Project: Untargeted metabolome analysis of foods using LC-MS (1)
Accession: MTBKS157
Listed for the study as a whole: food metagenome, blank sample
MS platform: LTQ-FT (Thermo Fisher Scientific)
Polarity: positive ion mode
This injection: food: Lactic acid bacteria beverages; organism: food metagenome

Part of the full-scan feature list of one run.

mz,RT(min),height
764.875,34.43,1.9e4
847.055,34.43,1.3e4
995.590,34.52,8.2e4
577.460,34.52,7.9e4
865.686,34.52,7.8e4
577.294,34.52,7.7e4
434.268,34.52,7.4e4
829.166,34.52,6.0e4
828.915,34.52,5.8e4
586.308,34.52,4.9e4
905.957,34.52,4.4e4
577.794,34.52,3.9e4
673.338,34.52,3.5e4
829.665,34.52,2.2e4
1124.109,34.52,2.0e4
959.671,34.52,1.5e4
846.073,34.52,1.1e4
865.435,34.60,8.3e4
475.737,34.60,5.9e4
660.833,34.60,5.3e4
577.126,34.60,4.4e4
865.186,34.60,4.3e4
550.785,34.60,3.4e4
562.070,34.60,2.4e4
1120.597,34.60,2.0e4
745.351,34.60,1.7e4
675.742,34.60,1.5e4
550.451,34.68,8.9e4
550.283,34.68,8.7e4
788.402,34.68,8.3e4
824.668,34.68,6.8e4
788.152,34.68,5.2e4
505.803,34.68,4.3e4
550.118,34.68,3.6e4
846.449,34.68,1.9e4
765.370,34.68,1.9e4
610.566,34.68,1.5e4
743.895,34.85,7.2e4
595.918,34.85,6.9e4
927.479,34.85,6.0e4
781.854,34.85,4.1e4
419.198,34.85,3.9e4
743.639,34.85,3.8e4
996.843,34.85,2.6e4
838.387,34.85,2.4e4
652.835,34.85,2.2e4
980.948,34.85,2.0e4
700.337,34.93,8.2e4
590.115,34.93,2.6e4
844.687,34.93,2.5e4
654.298,34.93,2.0e4
997.190,34.93,1.8e4
518.092,34.93,1.0e4
266.229,34.93,6.5e3
717.356,35.01,6.0e4
707.125,35.01,4.9e4
697.127,35.01,4.1e4
557.904,35.01,3.4e4
758.870,35.01,1.6e4
767.879,35.09,3.3e4
596.800,35.09,3.2e4
613.683,35.09,1.4e4
592.296,35.17,4.2e4
748.639,35.17,4.1e4
768.131,35.17,2.8e4
632.790,35.17,2.6e4
967.423,35.17,2.3e4
669.819,35.17,1.8e4
767.630,35.17,1.8e4
804.174,35.17,1.7e4
430.219,35.25,8.1e4
583.769,35.25,5.2e4
666.610,35.25,4.4e4
666.862,35.25,4.3e4
324.206,35.25,3.2e4
644.823,35.25,3.1e4
661.317,35.25,2.7e4
407.201,35.34,4.1e4
629.557,35.34,3.2e4
601.285,35.34,2.5e4
727.359,35.34,2.4e4
433.217,35.42,7.7e4
449.729,35.42,7.2e4
636.330,35.42,4.9e4
788.647,35.42,4.1e4
974.500,35.42,3.9e4
601.290,35.42,2.3e4
1126.492,35.49,6.1e4
514.264,35.49,4.1e4
824.916,35.49,4.1e4
589.044,35.49,3.0e4
997.512,35.49,3.0e4
588.542,35.49,2.3e4
618.509,35.49,1.5e4
499.258,35.49,9.8e3
588.796,35.57,2.9e4
560.758,35.57,6.6e3
599.274,35.64,8.8e4
644.314,35.64,8.7e4
548.280,35.64,4.9e4
